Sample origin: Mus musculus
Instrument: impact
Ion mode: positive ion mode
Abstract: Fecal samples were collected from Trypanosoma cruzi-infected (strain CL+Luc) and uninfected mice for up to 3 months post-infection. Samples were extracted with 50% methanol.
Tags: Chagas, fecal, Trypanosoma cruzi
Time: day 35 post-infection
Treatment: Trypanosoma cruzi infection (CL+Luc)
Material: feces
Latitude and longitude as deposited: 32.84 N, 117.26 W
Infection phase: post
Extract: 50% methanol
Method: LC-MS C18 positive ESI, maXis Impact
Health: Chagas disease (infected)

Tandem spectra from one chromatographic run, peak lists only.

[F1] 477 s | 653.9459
87.0501 [247]
99.0855 [281]
103.0458 [547]
108.0928 [253]
115.0812 [264]
117.0963 [999]
131.0745 [353]
157.1081 [147]
157.1280 [373]
175.1368 [685]
186.1291 [274]
215.1475 [179]
233.1805 [436]
255.1595 [215]
291.2260 [236]
313.2023 [206]
331.2157 [180]
361.1879 [219]
371.2410 [179]
389.2536 [320]
419.2253 [284]
429.2799 [145]
477.2697 [398]
535.3113 [254]
536.3234 [168]
593.3536 [243]
596.7314 [168]
620.4145 [156]
620.9050 [143]
627.4214 [487]
627.9247 [296]
650.4186 [280]
651.3999 [426]
652.3927 [198]

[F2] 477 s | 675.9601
81.0381 [128]
87.0517 [125]
99.0864 [208]
103.0462 [282]
115.0819 [314]
117.0967 [999]
131.0764 [132]
157.1069 [227]
157.1295 [153]
175.1385 [587]
186.1277 [312]
233.1808 [255]
291.2234 [130]
313.2047 [133]
331.2177 [128]
347.1711 [253]
371.2386 [136]
389.2542 [311]
405.2137 [296]
447.2996 [143]
463.2481 [218]
505.3339 [106]
521.2970 [320]
579.3366 [247]
637.3756 [391]
642.9308 [118]
649.4304 [360]
649.9333 [189]
672.4464 [341]
672.9557 [226]
673.4529 [162]

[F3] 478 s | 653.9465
81.0407 [120]
99.0870 [174]
103.0454 [332]
115.0808 [203]
117.0968 [999]
131.0778 [198]
147.0728 [143]
157.1097 [327]
175.1375 [794]
205.1134 [208]
233.1796 [368]
303.1476 [167]
313.2031 [225]
331.2123 [162]
361.1857 [215]
389.2576 [184]
390.2589 [141]
419.2275 [396]
447.2911 [165]
477.2622 [360]
535.3101 [311]
536.3129 [158]
545.3753 [133]
593.3502 [384]
594.3593 [136]
596.3911 [139]
620.4141 [135]
627.4241 [378]
627.9158 [277]
650.4374 [419]
650.9429 [162]
651.3937 [306]
652.3895 [197]

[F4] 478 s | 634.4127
87.0512 [11]
99.0873 [7]
103.0466 [22]
108.0927 [13]
115.0808 [7]
117.0967 [31]
131.0756 [9]
157.1113 [10]
175.1398 [33]
176.1396 [7]
186.1299 [9]
233.1803 [13]
255.1632 [12]
313.2048 [12]
331.2121 [12]
371.2443 [7]
375.2038 [25]
389.2506 [14]
433.2494 [20]
434.2426 [8]
447.2937 [9]
491.2875 [9]
549.3271 [13]
598.3965 [11]
605.4138 [17]
605.9060 [10]
606.4141 [13]
607.3735 [14]
631.4123 [11]
631.4629 [9]
632.4399 [8]
634.4116 [999]

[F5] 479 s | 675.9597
87.0524 [118]
103.0459 [305]
115.0830 [189]
117.0979 [999]
131.0770 [289]
133.0909 [129]
157.1091 [244]
157.1289 [321]
175.1376 [687]
233.1775 [318]
249.1369 [112]
255.1606 [147]
289.1281 [211]
313.2038 [275]
331.2184 [120]
371.2388 [158]
387.1977 [149]
389.2538 [158]
405.2080 [327]
447.2961 [164]
448.3007 [131]
463.2587 [378]
521.2953 [223]
580.3516 [175]
637.3755 [295]
638.3790 [164]
642.9445 [114]
649.4276 [244]
649.9406 [160]
672.4479 [959]
672.9532 [207]
673.4584 [259]

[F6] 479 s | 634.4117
81.0396 [6]
87.0508 [7]
99.0877 [7]
103.0449 [18]
115.0799 [9]
117.0968 [25]
131.0759 [9]
157.1094 [14]
157.1282 [10]
161.0845 [6]
175.1374 [32]
186.1329 [9]
233.1806 [14]
299.1531 [6]
313.2034 [12]
317.1597 [11]
331.2119 [6]
371.2501 [8]
375.2023 [21]
433.2428 [16]
491.2836 [18]
545.3813 [7]
549.3237 [17]
576.7119 [6]
605.4117 [26]
605.9069 [23]
606.4138 [7]
607.3626 [22]
608.3688 [7]
631.3877 [6]
631.4528 [8]
634.4111 [999]

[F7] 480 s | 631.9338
81.0391 [142]
87.0503 [190]
103.0451 [625]
108.0923 [170]
115.0830 [146]
117.0971 [999]
157.1257 [244]
161.0817 [136]
175.1381 [740]
186.1277 [197]
233.1798 [288]
259.1143 [134]
313.2033 [273]
317.1631 [189]
331.2142 [251]
375.2054 [362]
389.2507 [201]
433.2470 [379]
447.2866 [225]
491.2802 [278]
549.3245 [378]
598.3950 [187]
605.4058 [653]
605.9083 [376]
607.3654 [555]
608.3746 [243]
628.3896 [207]
629.4181 [138]
630.3862 [215]

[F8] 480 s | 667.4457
87.0527 [136]
99.0865 [248]
103.0438 [284]
115.0830 [243]
117.0969 [650]
131.0759 [787]
157.1279 [200]
175.1406 [518]
233.1749 [248]
255.1622 [185]
313.2049 [179]
405.2155 [223]
463.2469 [274]
521.2925 [291]
579.3438 [258]
627.8931 [152]
634.4139 [637]
634.9124 [496]
637.3763 [233]
663.9068 [385]
664.4105 [999]
664.4868 [223]
664.9095 [546]
665.4086 [473]
665.4917 [526]

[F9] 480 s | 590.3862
87.0505 [23]
117.0956 [32]
131.0783 [115]
230.1265 [21]
252.1626 [23]
313.2068 [25]
343.1685 [23]
403.2261 [26]
429.2873 [25]
447.2888 [30]
461.2667 [22]
505.3279 [38]
525.3484 [21]
532.6851 [53]
533.0201 [57]
554.3282 [28]
554.3775 [356]
554.8751 [165]
555.3716 [73]
555.8643 [20]
564.3788 [28]
587.3905 [44]
587.5447 [23]
588.4254 [29]
590.3835 [999]

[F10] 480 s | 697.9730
81.0405 [132]
99.0885 [152]
103.0448 [335]
117.0966 [539]
131.0768 [435]
133.0913 [110]
157.1289 [127]
175.1376 [291]
187.1034 [125]
233.1775 [183]
255.1593 [129]
331.2161 [114]
333.1560 [136]
371.2520 [108]
389.2532 [162]
449.2328 [200]
565.3167 [115]
623.3666 [114]
640.0748 [124]
664.4578 [260]
672.4445 [114]
681.4047 [236]
693.9641 [249]
694.4692 [999]
694.9685 [402]
695.4612 [386]
696.4456 [117]

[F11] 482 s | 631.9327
87.0520 [340]
99.0860 [587]
103.0458 [542]
103.0839 [235]
108.0928 [335]
117.0981 [761]
131.0757 [343]
157.1073 [512]
161.0892 [315]
175.1375 [999]
233.1837 [736]
255.1608 [241]
317.1616 [346]
331.2194 [465]
371.2379 [252]
375.2060 [595]
389.2533 [645]
433.2409 [681]
447.2999 [346]
491.2947 [368]
549.3189 [252]
577.0435 [462]
598.9016 [260]
605.4047 [584]
605.9102 [390]
606.4115 [346]
607.3724 [764]
628.4228 [897]
628.9203 [407]
629.4171 [351]
630.3926 [313]

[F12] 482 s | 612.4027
81.0383 [12]
115.0828 [12]
117.0597 [16]
117.0964 [77]
131.0766 [17]
157.1204 [14]
175.1375 [48]
184.0741 [13]
233.1796 [18]
279.2382 [13]
389.2172 [20]
389.2469 [23]
447.2545 [24]
505.2951 [14]
505.3226 [16]
552.0441 [11]
552.3627 [14]
552.7095 [13]
583.3940 [52]
583.9011 [31]
584.4066 [16]
612.3961 [999]

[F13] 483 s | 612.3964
87.0518 [9]
108.0941 [9]
117.0606 [12]
117.0959 [31]
157.1089 [17]
157.1277 [11]
175.1377 [23]
233.1790 [34]
279.2377 [10]
313.2076 [12]
331.1776 [11]
331.2151 [10]
389.2186 [21]
389.2553 [15]
447.2616 [11]
447.2969 [10]
505.2993 [21]
563.3444 [18]
576.3730 [8]
583.3931 [31]
583.8985 [21]
584.3972 [12]
584.9034 [7]
610.3988 [7]
610.7004 [10]
612.3983 [999]

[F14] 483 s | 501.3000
197.0893 [47]
499.2923 [57]
499.3448 [135]
499.3733 [212]
501.3003 [999]

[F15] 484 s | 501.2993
123.1251 [28]
161.1397 [18]
197.0875 [22]
322.8687 [22]
490.8018 [18]
498.3585 [28]
499.3418 [423]
501.2996 [999]

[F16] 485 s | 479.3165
81.0788 [90]
95.0923 [51]
107.0918 [85]
109.1082 [114]
121.1048 [49]
133.1092 [63]
135.1202 [47]
147.1241 [92]
149.1389 [53]
151.0826 [63]
163.1195 [60]
165.0965 [664]
166.1018 [61]
177.0960 [125]
187.0822 [154]
197.0832 [124]
199.0791 [47]
205.1214 [49]
231.1385 [46]
233.1558 [50]
245.1587 [59]
299.0654 [52]
413.3426 [61]
441.3345 [99]
477.3016 [180]
479.3171 [999]

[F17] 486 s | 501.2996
481.3332 [37]
499.2281 [34]
499.3411 [999]
501.2989 [866]

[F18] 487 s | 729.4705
81.0389 [8]
87.0528 [8]
99.0875 [17]
101.1014 [6]
103.0442 [8]
117.0976 [53]
131.0746 [12]
133.0924 [9]
157.1091 [17]
157.1274 [14]
158.0819 [11]
159.1423 [6]
175.1385 [56]
186.1286 [17]
215.1503 [16]
233.1782 [29]
313.2008 [15]
331.2073 [6]
333.1601 [11]
371.2487 [6]
389.2545 [20]
391.1983 [16]
447.2914 [16]
449.2380 [16]
505.3392 [11]
507.2775 [23]
563.3799 [7]
565.3203 [19]
566.3217 [7]
623.3577 [20]
681.4052 [21]
682.4059 [7]
700.4749 [10]
700.9758 [14]
729.4719 [999]

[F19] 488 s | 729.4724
87.0510 [13]
99.0875 [20]
103.0448 [11]
115.0815 [12]
117.0977 [67]
118.1015 [8]
131.0766 [10]
157.1094 [19]
157.1283 [21]
158.0807 [22]
175.1383 [54]
186.1302 [25]
233.1792 [24]
255.1583 [11]
313.2028 [18]
331.2097 [11]
333.1549 [20]
371.2466 [9]
389.2537 [28]
391.1950 [14]
447.2952 [17]
449.2355 [16]
505.3397 [11]
507.2846 [15]
563.3757 [8]
565.3264 [13]
566.3237 [9]
603.4083 [8]
621.4160 [9]
623.3636 [24]
624.3598 [8]
681.3976 [28]
682.4077 [9]
700.4639 [15]
727.4596 [11]
729.4717 [999]

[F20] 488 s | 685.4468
81.0395 [9]
87.0531 [17]
99.0872 [6]
103.0467 [24]
108.0926 [18]
115.0827 [14]
117.0977 [45]
118.1018 [6]
131.0765 [17]
157.1089 [18]
175.1381 [41]
186.1302 [18]
205.1121 [10]
215.1505 [7]
233.1778 [17]
255.1605 [9]
313.2027 [19]
331.2126 [10]
361.1880 [12]
389.2524 [17]
419.2282 [12]
447.2971 [18]
477.2664 [15]
505.3304 [7]
535.3088 [16]
563.3776 [6]
593.3558 [11]
594.3593 [10]
649.4365 [9]
651.3942 [19]
656.4481 [16]
656.9392 [11]
657.4418 [6]
685.4456 [999]

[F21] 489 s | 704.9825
87.0525 [249]
99.0880 [182]
103.0458 [347]
108.0919 [185]
115.0831 [119]
117.0971 [999]
133.0923 [172]
157.1132 [349]
165.0907 [162]
175.1385 [845]
186.1315 [289]
233.1801 [405]
255.1582 [161]
313.1996 [232]
331.2122 [146]
347.1698 [260]
371.2444 [135]
389.2537 [432]
405.2127 [306]
447.2974 [247]
463.2574 [301]
505.3353 [208]
521.2936 [254]
579.3402 [370]
637.3777 [334]
671.9395 [122]
678.4505 [354]
678.9555 [214]
679.4633 [197]
695.4208 [398]
696.4280 [132]
700.9661 [169]
701.4703 [378]
701.9690 [192]
702.4492 [176]
703.4294 [184]

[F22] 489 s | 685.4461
89.0668 [9]
99.0861 [11]
103.0459 [15]
115.0820 [7]
117.0969 [49]
147.0728 [9]
157.1130 [14]
175.1377 [32]
186.1293 [19]
205.1135 [12]
233.1794 [15]
291.2215 [8]
313.2033 [13]
331.2089 [12]
361.1863 [19]
371.2425 [9]
389.2543 [25]
419.2283 [21]
420.2358 [6]
447.2950 [11]
448.3007 [8]
477.2693 [18]
505.3350 [10]
535.3135 [17]
536.3184 [8]
593.3472 [18]
594.3558 [9]
651.3982 [18]
652.3903 [11]
656.4471 [12]
656.9473 [14]
657.4458 [7]
685.4453 [999]

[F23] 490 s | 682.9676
87.0499 [119]
99.0875 [298]
103.0456 [208]
108.0930 [108]
115.0804 [150]
117.0974 [999]
147.0724 [190]
157.1251 [191]
175.1383 [678]
186.1312 [271]
215.1488 [112]
233.1792 [301]
291.2220 [181]
303.1433 [115]
313.1999 [222]
331.2148 [142]
361.1852 [257]
371.2469 [195]
389.2551 [331]
419.2262 [307]
447.2914 [171]
477.2718 [247]
505.3384 [154]
535.3133 [282]
536.3250 [124]
593.3542 [219]
621.4225 [121]
651.3893 [325]
652.3965 [119]
656.4393 [174]
656.9405 [156]
657.4423 [108]
679.4592 [292]
680.4510 [126]
681.4619 [107]

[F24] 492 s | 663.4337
87.0501 [10]
103.0459 [27]
115.0818 [8]
117.0982 [60]
157.1091 [26]
161.0849 [10]
175.1372 [45]
186.1283 [16]
215.1511 [7]
233.1809 [30]
255.1650 [10]
291.2140 [10]
313.1987 [13]
331.2126 [14]
371.2431 [8]
375.2052 [18]
389.2561 [18]
390.2668 [7]
433.2446 [21]
447.2954 [11]
491.2769 [15]
492.2824 [7]
505.3254 [8]
549.3250 [20]
550.3351 [8]
603.4041 [10]
607.3625 [19]
634.4322 [8]
634.9349 [11]
635.4295 [13]
661.4606 [20]
663.4323 [999]

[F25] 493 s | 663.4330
81.0392 [11]
87.0515 [16]
99.0874 [13]
103.0453 [15]
115.0806 [14]
117.0985 [50]
131.0777 [11]
157.1083 [19]
157.1263 [12]
161.0860 [21]
175.1380 [27]
186.1289 [16]
233.1809 [7]
313.2036 [21]
317.1588 [9]
371.2418 [12]
375.2006 [24]
376.2051 [9]
389.2582 [20]
433.2428 [21]
434.2505 [7]
447.2936 [14]
491.2815 [31]
505.3316 [11]
549.3292 [31]
550.3260 [9]
563.3838 [10]
607.3719 [21]
608.3789 [14]
634.4310 [27]
634.9316 [9]
635.4330 [9]
660.4159 [15]
661.4651 [26]
663.4311 [999]

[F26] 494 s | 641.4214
87.0527 [14]
99.0874 [16]
117.0580 [11]
117.0965 [49]
137.1129 [12]
175.1396 [49]
255.1601 [11]
313.1980 [14]
331.1766 [24]
331.2105 [18]
371.2431 [13]
389.2172 [18]
389.2520 [23]
429.2810 [10]
447.2661 [20]
487.3259 [12]
505.3044 [22]
563.3341 [17]
581.3813 [17]
581.7285 [24]
582.0533 [10]
601.8760 [12]
603.4095 [10]
612.4171 [28]
612.9272 [27]
613.4102 [13]
621.3850 [17]
639.4218 [14]
641.4210 [999]

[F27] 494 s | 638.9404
99.0888 [299]
117.0981 [999]
131.0774 [330]
157.1048 [335]
175.1383 [789]
176.1437 [203]
186.1318 [358]
233.1790 [460]
313.2025 [320]
331.1795 [238]
389.2258 [337]
429.2824 [179]
447.2597 [511]
505.3011 [372]
563.3383 [533]
564.3534 [200]
581.3880 [403]
581.7171 [601]
582.0602 [193]
612.4205 [525]
612.9210 [627]
613.4285 [229]
621.3971 [464]
635.4217 [622]
635.7413 [471]
636.0831 [431]

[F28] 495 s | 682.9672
87.0502 [128]
99.0878 [85]
103.0466 [165]
115.0841 [106]
117.0968 [386]
131.0775 [177]
157.1286 [111]
175.1388 [249]
205.1098 [130]
361.1906 [168]
389.2536 [121]
419.2186 [104]
421.2318 [86]
447.2981 [119]
477.2701 [203]
535.3179 [220]
593.3511 [109]
651.3890 [97]
656.9449 [172]
677.4512 [95]
679.4600 [999]
679.9617 [418]
680.4669 [103]
681.4145 [230]

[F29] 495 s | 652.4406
103.0453 [466]
115.0808 [332]
117.0967 [779]
131.0781 [237]
175.1389 [593]
233.1765 [313]
337.2769 [602]
338.2768 [239]
375.2101 [225]
389.2540 [194]
433.2418 [196]
447.2793 [263]
491.2810 [241]
596.0563 [406]
596.3930 [198]
596.7331 [347]
607.3662 [206]
648.9139 [564]
649.3626 [308]
649.4164 [999]
649.4799 [244]
649.9261 [253]
650.0840 [526]
650.4139 [751]
650.7524 [282]

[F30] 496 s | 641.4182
87.0521 [15]
99.0850 [17]
115.0807 [7]
117.0614 [25]
117.0973 [42]
131.0786 [7]
175.1381 [27]
233.1779 [16]
255.1634 [8]
279.2355 [7]
313.2029 [17]
331.1761 [10]
331.2105 [11]
371.2469 [11]
389.2278 [30]
447.2580 [29]
448.2641 [8]
467.3163 [7]
505.3037 [21]
563.3416 [17]
581.3920 [8]
603.4175 [8]
612.4207 [56]
612.9207 [37]
621.3845 [20]
622.3895 [10]
639.3868 [9]
641.4194 [999]

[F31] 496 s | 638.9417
81.0368 [299]
99.0869 [236]
108.0938 [184]
115.0850 [159]
117.0590 [224]
117.0972 [802]
157.1298 [299]
175.1378 [707]
186.1282 [281]
233.1780 [186]
313.1621 [175]
313.2020 [269]
331.1768 [152]
331.2106 [227]
371.2460 [236]
389.2172 [294]
389.2535 [358]
390.2149 [166]
447.2588 [698]
505.3093 [390]
506.3253 [218]
563.3442 [437]
564.3546 [159]
581.7199 [159]
612.4204 [999]
612.9276 [344]
613.4176 [310]
621.3798 [516]
635.4102 [524]
635.7404 [478]
635.9250 [227]
636.0757 [251]
636.3989 [367]

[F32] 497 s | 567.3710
87.0509 [41]
103.0831 [39]
115.0807 [59]
117.0975 [135]
175.1391 [76]
255.1645 [85]
331.2058 [63]
371.2437 [51]
375.2404 [42]
389.2559 [130]
433.2714 [41]
437.2464 [68]
447.2970 [47]
491.8214 [40]
505.3421 [61]
520.3232 [63]
549.3419 [45]
553.3196 [114]
564.6872 [60]
565.3546 [47]
565.6967 [142]
567.3707 [999]

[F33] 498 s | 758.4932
81.0383 [9]
87.0507 [8]
99.0874 [11]
103.0446 [22]
115.0821 [16]
117.0976 [66]
157.1087 [24]
157.1278 [16]
158.0784 [14]
175.1375 [45]
186.1283 [27]
215.1532 [11]
233.1795 [26]
235.1240 [13]
255.1631 [10]
313.2015 [20]
331.2147 [18]
333.1535 [11]
371.2419 [11]
389.2534 [25]
390.2545 [10]
391.1971 [19]
447.2932 [30]
449.2400 [24]
505.3368 [16]
507.2814 [14]
563.3849 [9]
565.3210 [15]
623.3616 [20]
624.3601 [11]
681.4030 [19]
682.4070 [14]
729.4901 [10]
739.4443 [28]
740.4451 [8]
758.4924 [999]

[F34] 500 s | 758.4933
81.0390 [8]
99.0872 [30]
103.0449 [25]
115.0823 [13]
117.0972 [63]
157.1081 [38]
157.1284 [33]
158.0818 [21]
175.1385 [43]
177.1211 [10]
186.1307 [26]
233.1800 [25]
313.2032 [11]
331.2120 [22]
333.1574 [17]
371.2409 [15]
389.2524 [23]
390.2591 [13]
391.1973 [24]
429.2852 [10]
447.2953 [28]
449.2427 [23]
505.3392 [23]
507.2827 [16]
563.3738 [14]
565.3193 [24]
623.3545 [12]
681.4031 [26]
682.4072 [10]
729.4794 [10]
729.9795 [9]
730.4904 [11]
739.4449 [26]
740.4545 [9]
756.9809 [8]
758.4927 [999]

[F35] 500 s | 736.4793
87.0515 [12]
99.0875 [14]
103.0455 [27]
115.0808 [19]
117.0973 [56]
157.1097 [21]
157.1291 [11]
175.1382 [44]
186.1292 [38]
215.1488 [11]
233.1792 [29]
255.1640 [11]
313.2011 [25]
331.2168 [15]
335.2610 [15]
337.2716 [16]
347.1705 [17]
371.2404 [13]
389.2548 [19]
405.2112 [11]
447.2949 [28]
463.2528 [21]
505.3361 [15]
521.2941 [14]
563.3711 [9]
579.3354 [21]
580.3419 [11]
637.3776 [16]
695.4214 [25]
696.4233 [9]
707.4756 [10]
707.9807 [11]
733.5127 [8]
736.4788 [999]

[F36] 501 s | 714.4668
81.0389 [8]
87.0502 [10]
103.0441 [21]
115.0804 [12]
117.0977 [44]
131.0768 [14]
147.0708 [9]
157.1092 [10]
157.1261 [12]
175.1374 [35]
186.1277 [12]
205.1131 [10]
233.1801 [27]
313.1985 [16]
331.2124 [17]
361.1895 [12]
389.2517 [28]
419.2304 [20]
447.2964 [26]
477.2673 [30]
478.2699 [8]
505.3339 [16]
535.3087 [16]
593.3536 [16]
594.3500 [10]
651.3904 [20]
652.3967 [11]
685.4673 [10]
685.9623 [8]
709.4310 [35]
710.4324 [12]
711.4386 [8]
714.4649 [999]

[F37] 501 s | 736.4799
81.0408 [15]
99.0872 [23]
103.0460 [28]
115.0810 [14]
117.0974 [71]
133.0918 [13]
157.1082 [24]
157.1295 [16]
163.1019 [13]
175.1383 [44]
186.1292 [28]
215.1499 [14]
233.1770 [17]
255.1628 [12]
313.2000 [25]
331.2103 [23]
347.1723 [17]
371.2419 [11]
389.2533 [24]
405.2117 [18]
429.2918 [9]
447.2970 [26]
448.3029 [10]
463.2531 [24]
505.3394 [26]
521.2957 [13]
563.3724 [15]
579.3360 [17]
637.3772 [35]
638.3790 [9]
695.4221 [19]
707.4724 [13]
707.9795 [15]
720.5014 [9]
736.4773 [999]

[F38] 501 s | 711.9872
87.0518 [190]
99.0872 [314]
103.0450 [490]
108.0915 [212]
115.0826 [285]
117.0968 [999]
147.0698 [264]
157.1092 [379]
157.1278 [330]
175.1385 [919]
186.1299 [388]
205.1138 [206]
215.1500 [272]
233.1793 [521]
291.2202 [162]
313.1991 [359]
331.2110 [233]
361.1819 [261]
389.2612 [391]
419.2235 [357]
447.2894 [270]
477.2716 [359]
505.3326 [296]
535.3142 [343]
563.3751 [206]
593.3454 [203]
651.3939 [512]
652.4052 [157]
685.4688 [247]
685.9617 [216]
708.4698 [589]
708.7884 [323]
708.9656 [266]
709.1218 [236]
709.4297 [419]
710.4464 [386]

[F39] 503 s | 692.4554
87.0518 [9]
103.0454 [18]
117.0963 [48]
157.1110 [19]
157.1264 [16]
161.0853 [9]
175.1388 [37]
186.1291 [27]
233.1788 [16]
291.2188 [8]
313.2011 [14]
331.2138 [10]
371.2393 [8]
375.2026 [29]
389.2517 [18]
390.2535 [9]
433.2428 [20]
447.2939 [11]
487.3316 [12]
491.2839 [17]
505.3361 [13]
506.3494 [7]
549.3269 [26]
607.3692 [33]
663.4556 [14]
663.9487 [9]
664.4510 [7]
665.4095 [22]
666.4034 [10]
689.4536 [15]
692.4528 [999]

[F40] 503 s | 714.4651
87.0505 [12]
99.0876 [18]
103.0464 [20]
108.0926 [9]
117.0976 [42]
119.0744 [8]
131.0777 [11]
157.1098 [18]
157.1294 [22]
172.0975 [8]
175.1376 [47]
186.1298 [22]
233.1784 [20]
306.2844 [9]
313.1993 [8]
331.2182 [19]
361.1853 [17]
389.2511 [24]
419.2293 [26]
429.2859 [10]
447.2964 [17]
477.2674 [25]
505.3383 [16]
535.3080 [20]
563.3736 [9]
593.3531 [19]
651.3966 [36]
652.4027 [10]
685.4595 [13]
685.9674 [13]
686.4643 [13]
709.4361 [22]
710.4382 [13]
711.4360 [9]
712.3996 [9]
714.4659 [999]
